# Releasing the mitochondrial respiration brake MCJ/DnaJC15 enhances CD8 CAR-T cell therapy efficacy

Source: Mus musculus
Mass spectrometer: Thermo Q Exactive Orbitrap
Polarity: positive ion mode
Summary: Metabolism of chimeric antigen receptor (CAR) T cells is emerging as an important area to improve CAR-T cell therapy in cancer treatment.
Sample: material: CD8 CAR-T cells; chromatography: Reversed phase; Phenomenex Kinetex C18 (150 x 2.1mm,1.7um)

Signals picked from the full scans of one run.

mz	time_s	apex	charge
846.366	108	1.8e5	1
911.162	108	1.7e5	-
84.045	108	1.6e5	-
790.276	108	1.5e5	-
847.723	108	1.5e5	-
846.724	108	1.2e5	-
112.519	108	9.6e4	-
930.150	108	9.0e4	-
791.208	108	8.4e4	-
123.041	108	7.1e4	-
230.096	108	6.5e4	-
217.107	108	6.4e4	-
173.081	108	5.4e4	-
101.012	108	5.3e4	-
241.204	109	8.4e5	2
462.191	109	2.3e5	1
789.941	109	2.2e5	-
846.581	109	2.1e5	1
911.702	109	1.5e5	-
797.415	109	1.1e5	-
426.218	109	1.1e5	-
573.205	109	9.6e4	-
91.009	109	9.0e4	-
260.186	109	7.5e4	-
789.809	109	7.1e4	3
791.142	109	7.1e4	-
778.011	109	6.9e4	-
159.084	109	6.8e4	-
915.084	109	6.3e4	-
253.105	109	5.7e4	-
281.100	109	5.2e4	-
258.116	109	4.5e4	-
528.257	109	4.0e4	-
193.143	109	6.9e5	1
846.438	109	2.9e5	1
195.993	109	2.2e5	-
238.201	109	2.0e5	-
459.257	109	1.9e5	1
158.118	109	1.5e5	-
180.099	109	1.2e5	-
